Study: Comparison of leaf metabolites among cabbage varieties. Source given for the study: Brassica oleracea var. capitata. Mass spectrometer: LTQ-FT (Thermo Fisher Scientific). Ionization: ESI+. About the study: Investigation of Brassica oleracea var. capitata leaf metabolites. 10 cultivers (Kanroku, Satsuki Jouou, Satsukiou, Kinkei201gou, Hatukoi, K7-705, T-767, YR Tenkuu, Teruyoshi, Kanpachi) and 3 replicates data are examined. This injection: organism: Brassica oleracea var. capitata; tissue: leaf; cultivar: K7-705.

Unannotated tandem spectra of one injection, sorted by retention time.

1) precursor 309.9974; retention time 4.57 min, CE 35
281.9656 100
268.0444 53
247.0855 7
246.0246 55
245.0221 7
243.9962 30
242.0070 2
240.0997 2
225.0436 3
218.0691 1
211.1549 2
210.1933 4
209.1361 6
208.1394 5
203.9767 19
202.0790 9
182.2047 1
180.2035 2
176.9908 5
175.0316 3

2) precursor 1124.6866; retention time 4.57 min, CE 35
1106.7029 25
1105.8501 13
1096.6611 4
1095.6776 1
1067.6871 2
1066.6599 100
1065.7090 52
1062.7614 2
1061.8027 1
1038.6504 4
995.6575 7
994.5071 5
948.8224 1
899.5269 1
898.4659 1
864.5165 2
863.4598 1

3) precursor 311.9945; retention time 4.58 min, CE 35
283.9911 100
283.1636 8
282.3415 2
269.9660 58
249.0862 4
248.0766 27
247.0978 13
246.0480 60
245.0699 2
241.9375 5
226.9456 1
218.0634 2
211.1152 5
210.1434 6
209.1487 3
208.1187 3
205.9829 10
204.0165 16
182.0985 3
179.0582 2
177.0418 5

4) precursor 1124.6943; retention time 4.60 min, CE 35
1106.6748 26
1105.7415 9
1096.7246 4
1095.7183 1
1067.6006 3
1066.6406 100
1065.7687 39
1062.7496 2
1038.6223 4
1037.6422 1
995.5276 7
994.5161 3
949.6776 1
899.5454 1
882.6277 1
864.5481 1

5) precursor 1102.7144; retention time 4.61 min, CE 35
1084.5825 40
1083.6609 9
1074.4514 4
1044.4305 32
1043.7012 5
971.6105 9
893.5834 6
892.5784 11
891.8965 6
746.4033 4
666.2657 100
665.2794 84
648.2548 30
647.2266 21
608.3470 7
607.3459 10
505.2523 4
504.2267 5
487.2428 6
486.2668 20
485.1815 24
339.1856 10

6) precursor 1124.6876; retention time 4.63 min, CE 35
1106.6418 26
1105.6343 24
1096.7065 4
1095.6451 3
1067.6472 2
1066.6178 97
1065.6753 100
1062.6885 1
1061.7158 1
1038.7051 4
1037.6436 3
995.5999 6
994.5605 7
949.5510 1
899.5717 1
898.5043 2
864.6136 2
863.4825 3

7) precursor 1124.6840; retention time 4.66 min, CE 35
1106.6162 24
1105.7532 10
1096.7474 4
1095.6938 2
1067.5994 3
1066.5863 100
1065.5740 37
1062.7742 1
1038.6426 3
1037.7566 2
995.6226 7
994.6685 3
899.5056 1
864.5146 2
863.4276 1

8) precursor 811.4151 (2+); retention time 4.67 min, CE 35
1222.5781 5
1221.7137 5
1166.4802 5
1165.5137 16
1164.5044 9
1066.4780 6
1065.5840 4
995.4235 3
801.8273 3
794.4880 3
793.7242 7
789.0264 9
788.2526 17
737.4771 28
736.7468 100
728.0035 7
723.5828 5
722.7806 13
680.9890 17
680.1484 43
666.4330 14
456.3325 2

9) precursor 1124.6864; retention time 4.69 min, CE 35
1106.6128 24
1105.7899 10
1096.5725 4
1095.5312 2
1067.6299 2
1066.5547 100
1065.5851 36
1062.7710 2
1038.7252 5
1037.5562 1
995.7026 7
994.5905 3
949.5299 1
899.5217 2
898.5846 2
864.4822 2
863.5559 1

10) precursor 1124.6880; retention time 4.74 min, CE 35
1106.6256 26
1105.8054 7
1096.6749 5
1095.6246 1
1067.5504 4
1066.6412 100
1065.7573 35
1038.6504 4
1037.5962 2
995.6504 7
994.5186 2
949.5853 1
899.6050 2
864.4408 2
863.5837 2

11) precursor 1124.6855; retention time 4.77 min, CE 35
1106.6196 26
1105.6748 9
1096.6453 4
1067.5930 3
1066.6260 100
1065.6051 39
1062.6771 2
1038.6488 4
1037.5717 1
995.4939 7
994.4790 3
899.5846 2
864.4784 2
863.5421 1

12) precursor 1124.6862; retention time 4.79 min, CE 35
1106.5815 26
1105.6393 13
1096.6692 3
1095.5962 1
1067.6844 2
1066.6001 100
1065.6260 60
1062.7201 1
1038.6201 4
1037.6470 2
995.6069 6
994.7188 4
949.6628 1
899.6688 2
898.5819 1
864.5104 2
863.5057 2

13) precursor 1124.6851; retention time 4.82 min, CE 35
1106.5923 27
1105.6665 19
1096.7185 4
1095.7106 2
1067.5583 3
1066.6191 100
1065.6993 90
1062.7271 1
1061.6548 1
1038.6204 4
1037.6134 3
995.6321 8
994.5325 7
949.6405 1
948.6285 1
899.5754 2
898.5604 2
864.6151 1
863.5009 3

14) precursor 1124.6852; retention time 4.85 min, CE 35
1106.6281 28
1105.6499 20
1096.6321 3
1095.6324 3
1067.6125 2
1066.6256 100
1065.7080 89
1062.8052 2
1061.8151 1
1038.6165 4
1037.6707 3
995.5959 7
994.4888 6
949.6750 1
948.5818 1
899.5225 2
898.5420 2
881.5726 1
864.4636 2
863.4106 2

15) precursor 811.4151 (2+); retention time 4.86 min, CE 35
1222.5657 5
1221.5698 5
1166.5211 4
1165.5103 12
1164.5227 13
1066.5156 4
1065.4608 5
994.4544 3
801.7075 5
793.6744 7
792.8495 3
789.0206 5
788.1497 19
737.4294 19
736.6370 100
728.5031 3
727.7460 3
723.5977 3
722.7183 14
680.9507 6
680.1805 47
666.1450 11

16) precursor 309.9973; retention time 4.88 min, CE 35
281.9536 100
267.9340 50
247.0798 8
246.0697 56
245.0148 5
244.0304 31
242.0426 1
239.9689 2
225.0656 1
218.0948 1
211.1793 2
210.1274 2
209.1271 5
208.1667 4
203.9413 19
202.0802 9
182.0686 1
180.2167 2
176.9745 4
174.9968 2

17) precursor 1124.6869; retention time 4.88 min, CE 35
1106.6312 25
1105.7216 11
1096.6167 4
1095.5918 2
1067.6594 2
1066.5785 100
1065.5811 43
1062.6694 1
1038.6863 4
1037.6119 2
1022.4148 1
995.5820 7
994.6138 4
949.5553 1
899.5978 1
864.3855 2
863.4224 1

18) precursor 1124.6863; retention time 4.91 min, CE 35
1107.6102 1
1106.6403 24
1105.6545 8
1096.6670 3
1067.7018 1
1066.6243 100
1065.6575 36
1038.6830 3
1037.7180 2
995.5775 7
994.5632 3
899.6500 2
864.6299 1
863.6168 2

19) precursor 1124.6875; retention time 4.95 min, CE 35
1106.6869 22
1105.8613 12
1096.6575 3
1095.7567 1
1067.6173 2
1066.5999 100
1065.6658 47
1062.7653 2
1038.6422 4
1037.6259 2
995.6740 6
994.6985 5
949.5922 1
899.4321 1
864.4835 2
863.4957 2

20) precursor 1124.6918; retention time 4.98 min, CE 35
1106.6389 20
1105.6801 23
1096.6732 3
1095.7034 4
1067.5603 1
1066.5969 83
1065.7383 100
1062.8340 1
1061.7682 1
1038.6951 3
1037.6952 3
995.5961 6
994.5725 8
948.6874 1
899.6346 1
898.6398 2
881.5834 1
864.6069 1
863.5865 2

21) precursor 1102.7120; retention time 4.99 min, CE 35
1084.5249 41
1083.5394 12
1044.4733 20
1043.6174 9
989.5314 6
971.5892 6
892.4708 14
891.3940 6
746.3094 4
666.2215 70
665.2568 100
648.3325 22
647.2814 27
632.2643 4
608.3364 5
607.3276 10
504.2575 5
487.3373 6
486.3153 16
485.2748 27
391.2250 4
339.1671 7

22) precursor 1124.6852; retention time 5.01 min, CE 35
1106.6204 26
1105.6510 21
1096.7069 4
1095.6135 3
1067.6055 1
1066.6035 100
1065.6414 89
1062.7639 1
1061.7483 1
1038.6639 4
1037.6560 3
995.6158 7
994.5363 7
949.7014 1
948.5479 1
899.6104 1
898.5892 2
882.6265 1
864.5300 2
863.4926 3

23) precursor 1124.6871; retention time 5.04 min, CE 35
1106.6106 26
1105.6156 12
1096.5355 4
1095.5985 2
1067.7037 3
1066.6123 100
1065.6549 64
1062.7484 2
1038.6992 4
1037.7361 3
995.6527 7
994.5889 5
899.6064 2
898.5667 2
864.5400 2
863.5203 1

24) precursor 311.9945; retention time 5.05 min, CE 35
284.0177 100
283.2835 14
269.9627 57
249.1745 4
248.0584 32
247.0670 17
246.0017 64
242.0616 2
227.0875 2
219.9119 1
218.0924 2
211.1846 7
210.0905 4
209.1679 3
208.0644 2
206.0700 11
205.0197 2
203.9675 19
203.2152 1
182.1805 2
178.9791 3
177.0303 5

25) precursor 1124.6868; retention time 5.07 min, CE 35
1106.6187 30
1105.6536 11
1096.6968 4
1095.5966 1
1067.6624 2
1066.6587 100
1065.8282 66
1062.6479 2
1061.7545 1
1038.5990 4
1037.6414 2
995.5408 7
994.5023 4
949.7130 1
899.4772 2
898.5880 1
864.5801 2
863.5948 2

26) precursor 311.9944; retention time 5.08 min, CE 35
284.0622 100
283.1346 15
269.9647 56
269.0963 5
249.1382 3
248.0965 33
247.1051 16
246.0658 58
245.2160 5
244.0914 2
242.0427 3
226.9136 2
211.0737 8
210.1494 6
209.1902 4
208.1884 3
206.0431 11
204.9851 2
203.9302 21
182.1111 3
179.0139 3
177.0760 4

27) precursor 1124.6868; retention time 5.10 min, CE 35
1106.6190 26
1105.6458 10
1096.6499 3
1095.7115 1
1067.7600 2
1066.5957 100
1065.5780 41
1062.7500 2
1038.6028 4
1037.6545 2
995.6184 6
994.6709 4
899.6819 1
898.6823 1
864.4961 2
863.4330 2

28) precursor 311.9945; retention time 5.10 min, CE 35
284.0729 100
283.0118 8
282.0608 1
269.8723 59
249.1556 5
248.0771 26
247.1030 13
246.0615 51
245.1673 4
244.0580 2
242.0421 3
227.0783 3
211.0440 6
210.0460 6
209.2097 3
208.1698 2
206.0377 8
204.9862 2
204.0403 17
182.1159 2
179.1393 2
177.0551 6

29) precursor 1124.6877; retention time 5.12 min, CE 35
1106.6030 23
1105.6410 16
1096.7170 3
1095.5701 2
1067.4539 2
1066.5934 100
1065.6396 63
1062.7932 1
1061.5640 1
1038.6533 4
1037.6680 2
995.6084 6
994.5841 5
949.6110 1
899.4633 2
898.5653 1
864.3706 2
863.3866 1

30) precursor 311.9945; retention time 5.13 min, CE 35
284.0483 100
283.2213 15
282.2547 2
269.9247 54
269.0774 4
249.0819 4
248.0965 31
247.1800 15
246.0145 64
242.0395 4
226.9725 2
218.0832 2
211.1947 6
210.0483 6
209.1677 4
208.0622 3
206.0237 10
205.0426 2
204.1020 23
182.2255 2
179.0287 3
177.0654 6

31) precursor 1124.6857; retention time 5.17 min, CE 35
1106.6372 25
1105.6252 19
1096.6204 4
1095.6001 3
1067.5927 2
1066.6262 100
1065.6865 86
1062.8511 2
1061.7898 1
1038.6504 4
1037.6309 3
995.5962 8
994.5154 6
949.6625 1
899.4906 2
898.5625 1
864.5350 2
863.5442 2

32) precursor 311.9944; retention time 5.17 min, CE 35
284.0058 100
283.1791 11
282.0495 1
269.9413 63
249.1141 5
248.1516 33
247.0854 14
246.0182 65
244.0090 1
241.9833 3
226.9955 2
218.0356 1
211.1816 7
210.1635 6
209.1368 4
206.0253 9
204.9302 2
203.9991 18
182.1167 3
179.1153 3
177.0817 6

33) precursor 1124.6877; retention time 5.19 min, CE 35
1106.6306 26
1105.6345 21
1096.6111 4
1095.6265 4
1067.6206 2
1066.6211 100
1065.7161 96
1062.7963 2
1061.7341 2
1038.6494 4
1037.6599 3
995.6389 7
994.5397 6
949.6326 1
948.6102 1
899.6586 2
898.5128 2
864.4991 2
863.5726 2

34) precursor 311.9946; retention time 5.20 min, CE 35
284.0361 100
283.2148 10
282.1859 2
269.9008 49
249.1072 4
248.0604 30
247.1169 14
246.0336 55
245.1463 3
244.0761 2
242.0553 3
227.0403 1
211.1885 5
210.2174 5
209.0815 3
208.1627 2
206.0793 9
205.1766 2
203.9367 19
182.0067 2
179.1288 4
176.9635 5

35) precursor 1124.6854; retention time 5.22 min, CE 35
1106.6294 23
1105.6643 15
1096.6379 4
1095.5806 2
1067.6282 2
1066.6288 100
1065.6484 70
1062.6526 1
1038.6553 3
1037.6729 2
995.6189 6
994.5660 5
949.5807 2
899.5842 2
898.2997 1
864.5557 2
863.5037 2

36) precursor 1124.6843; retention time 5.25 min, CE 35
1106.6633 25
1105.6682 23
1096.7018 4
1095.6135 3
1067.5564 2
1066.6003 100
1065.6631 93
1062.7294 2
1061.5535 1
1038.6292 4
1037.6449 3
995.5945 6
994.5310 8
949.6218 1
948.6334 1
899.5332 1
898.4293 2
864.6654 2
863.6392 2

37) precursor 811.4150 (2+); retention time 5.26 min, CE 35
1222.5782 6
1221.5632 6
1166.5323 3
1165.5104 14
1164.4873 17
1066.5110 4
1065.5193 6
995.3935 4
994.3622 3
801.7557 6
793.4123 11
788.4804 17
787.7543 9
737.4609 23
736.6013 100
727.7580 6
723.4368 4
722.6474 14
681.0316 10
680.0641 50
666.1601 12
308.2857 3

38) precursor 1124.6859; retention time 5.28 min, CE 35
1106.6278 26
1105.6094 14
1096.6791 3
1095.6683 3
1067.7205 1
1066.5992 100
1065.6008 59
1062.7823 1
1038.7061 3
1037.7312 2
995.6239 7
994.5853 5
949.6885 1
899.6337 1
898.5702 1
864.5546 2
863.4846 2

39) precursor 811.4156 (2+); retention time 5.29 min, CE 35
1222.5931 8
1221.5740 10
1166.6010 5
1165.6000 16
1164.5420 25
1066.4515 7
1065.4583 12
995.5081 4
994.4363 6
801.7022 7
793.5994 13
788.9486 6
788.1413 25
737.0112 100
736.3381 82
728.2026 6
723.6082 4
722.6391 18
680.9777 11
680.0957 77
666.5261 12
665.8347 12

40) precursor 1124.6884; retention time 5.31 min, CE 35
1106.6699 28
1105.6755 21
1096.6510 4
1095.5818 3
1067.5662 3
1066.5959 100
1065.6072 93
1062.6104 2
1061.6140 1
1038.6261 4
1037.6394 3
995.6234 7
994.5754 7
949.5447 2
948.6689 1
899.5829 1
898.5101 1
864.4778 2
863.2178 1

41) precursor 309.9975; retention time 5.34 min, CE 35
282.0165 100
268.0375 51
247.1251 7
246.0389 61
245.2288 7
244.0432 28
242.0763 1
240.0448 3
225.0350 2
218.1197 2
216.0299 1
211.1294 4
210.1195 3
209.1722 4
208.0102 6
203.9681 19
202.0505 10
182.2120 1
180.0437 2
177.0617 5
175.0333 3

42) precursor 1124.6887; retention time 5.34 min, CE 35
1106.6313 28
1105.5913 6
1096.7490 4
1067.5837 2
1066.5881 100
1065.5895 27
1062.8159 1
1038.8013 3
1037.8638 2
995.6157 8
994.6021 3
949.6552 1
899.5022 2
864.5054 2
863.4093 1

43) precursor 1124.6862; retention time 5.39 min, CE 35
1106.6733 22
1105.7676 20
1096.7195 4
1095.6720 3
1067.7159 3
1066.6082 100
1065.6667 80
1062.7520 2
1061.5918 1
1038.6677 3
1037.6428 3
995.6149 7
994.5520 7
949.5977 1
948.6168 1
899.5885 1
898.4451 2
864.6110 2
863.7025 3

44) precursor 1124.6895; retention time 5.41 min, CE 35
1106.6433 25
1105.6519 16
1096.7350 3
1095.6846 3
1067.6987 2
1066.5983 100
1065.6013 73
1062.7146 1
1061.9009 1
1038.5735 4
1037.5762 2
995.5789 7
994.5839 7
949.7391 1
899.5458 2
898.5405 2
864.6110 2
863.3986 2

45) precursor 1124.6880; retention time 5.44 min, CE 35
1106.6198 19
1105.8136 11
1096.6394 4
1095.6101 1
1067.4674 4
1066.6067 100
1065.5935 31
1062.6382 1
1038.7325 4
1037.6642 2
995.6674 6
994.4619 2
899.6044 1
864.4666 1
863.5276 1

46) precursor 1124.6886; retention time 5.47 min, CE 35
1106.6409 24
1105.6685 20
1096.6309 3
1095.5554 3
1067.5814 2
1066.6174 100
1065.6345 85
1062.7229 2
1061.6021 2
1038.6287 4
1037.6738 3
995.5715 6
994.5532 6
949.5573 2
899.5831 2
898.5231 2
882.6512 1
864.5167 2
863.5168 2

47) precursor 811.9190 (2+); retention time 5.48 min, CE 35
1223.5168 3
1222.5546 5
1166.6248 7
1165.5249 14
1164.5686 6
1066.3796 5
1065.4109 3
802.2583 7
794.1416 6
793.3880 4
788.5392 19
737.9854 12
736.9744 100
728.7846 2
728.1412 3
724.1513 2
723.4996 3
722.8302 8
681.0386 16
680.2675 35
666.9139 4
666.2672 9

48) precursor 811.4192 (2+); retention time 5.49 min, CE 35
1222.5823 6
1221.5105 7
1166.5540 3
1165.5394 10
1164.4780 16
1066.4751 5
1065.4364 8
994.4685 3
801.7333 5
794.0882 5
793.4073 4
788.9316 4
788.0906 19
737.4531 17
736.5904 100
727.6846 4
723.4559 3
722.6515 14
680.9566 9
680.0674 49
666.1122 14
308.2231 3

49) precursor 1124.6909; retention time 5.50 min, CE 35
1106.6245 25
1105.6666 14
1096.7383 3
1095.7311 2
1067.7347 1
1066.6128 100
1065.6528 65
1062.7485 2
1061.6903 1
1038.6560 4
1037.6533 2
995.5527 7
994.5532 6
949.6652 1
899.5422 1
898.6245 1
864.5592 2
863.5079 2

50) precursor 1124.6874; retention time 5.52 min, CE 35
1106.6697 28
1105.9360 5
1096.7080 3
1067.6116 4
1066.6428 100
1065.8149 30
1062.6594 2
1038.6421 5
1037.7869 2
995.6422 7
994.4041 2
949.6273 1
899.6129 2
864.6053 2

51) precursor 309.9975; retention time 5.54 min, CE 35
281.9577 100
268.0387 47
247.1452 7
246.0701 54
245.2546 6
244.0786 29
242.0197 2
240.0262 3
225.0398 2
211.2122 3
209.1509 6
208.1241 4
203.9714 15
202.0262 10
182.1380 2
180.2123 3
177.0988 5
175.1447 2

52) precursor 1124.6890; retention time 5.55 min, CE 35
1106.6432 25
1105.6931 21
1096.6216 3
1095.5889 4
1067.6526 2
1066.6378 100
1065.6935 88
1062.7352 2
1061.6282 1
1038.6655 3
1037.6644 2
995.6202 7
994.6016 7
949.7162 1
899.5569 1
898.5542 2
881.5901 1
864.5020 3
863.4783 2

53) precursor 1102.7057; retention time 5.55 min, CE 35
1084.6375 44
1083.8342 7
1074.4763 7
1044.2361 41
989.4609 8
971.3789 9
893.4305 12
892.3251 8
666.2502 100
665.3587 93
648.2707 25
647.2000 29
608.3276 11
607.2603 10
514.2612 6
505.3100 4
504.3517 4
487.1817 5
486.2016 13
485.3468 21
372.0561 5
339.1856 6

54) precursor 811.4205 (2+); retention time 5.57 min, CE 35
1223.5901 3
1222.5554 6
1221.4825 2
1166.5854 6
1165.5079 17
1164.5283 9
1066.5247 6
1065.3135 3
994.4495 3
802.0269 4
794.5535 2
793.5981 7
788.4488 22
737.0063 100
736.3486 12
728.1793 7
723.6432 4
722.7433 11
681.0317 14
680.2042 44
666.4127 17
308.1316 2

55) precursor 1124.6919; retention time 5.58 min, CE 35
1106.6150 25
1105.6099 20
1096.5967 4
1095.6055 3
1067.6547 2
1066.6100 100
1065.6125 83
1062.6814 2
1061.7716 2
1038.6265 3
1037.6279 3
995.7422 6
994.5854 6
949.6520 1
899.5930 2
898.5189 2
882.6792 1
881.4977 1
864.4615 2
863.5277 1

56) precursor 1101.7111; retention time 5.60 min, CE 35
1083.5887 25
1073.4287 2
1043.5474 14
988.5170 3
970.5560 4
892.3402 7
891.5242 7
859.4619 3
834.5443 2
833.5001 2
745.3964 3
665.2539 100
647.3425 28
632.1412 2
607.3138 6
598.4656 2
504.2896 4
486.1918 8
485.2314 12
391.3457 4
372.2916 3
339.1199 5

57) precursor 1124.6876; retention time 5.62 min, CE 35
1106.6104 25
1105.6224 22
1096.5813 4
1095.6196 3
1067.5557 2
1066.6057 100
1065.6362 100
1062.8262 1
1061.7454 2
1038.6157 3
1037.5922 3
995.6335 7
994.5701 8
948.6708 1
899.6454 2
898.5574 2
864.5415 2
863.5840 2

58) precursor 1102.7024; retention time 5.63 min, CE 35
1084.7141 34
1083.9802 16
1044.4803 28
1043.4652 6
989.5134 7
971.4626 8
893.5048 5
892.5488 12
834.2260 6
745.2134 5
666.3387 100
665.2685 83
648.3066 33
647.1884 24
633.3168 5
608.3655 10
607.2380 10
504.3528 6
487.3449 6
486.2644 25
485.2772 16
339.2126 7

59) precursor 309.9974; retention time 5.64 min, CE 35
281.9519 100
267.9684 49
247.1437 8
246.0620 55
245.0535 8
244.0678 26
240.0263 3
225.0067 2
218.0194 1
211.2037 3
210.1617 2
209.1648 6
208.0791 5
203.9327 17
202.0025 8
180.1061 2
177.0410 5
174.9887 3

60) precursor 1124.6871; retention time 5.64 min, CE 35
1106.6432 29
1105.7483 16
1096.6741 5
1095.5444 2
1067.6038 2
1066.6821 100
1065.8047 78
1062.7410 2
1038.6412 4
1037.6375 2
995.6570 7
994.6146 5
949.6317 1
899.5586 2
898.5311 1
881.4312 1
864.5417 3
863.5040 2
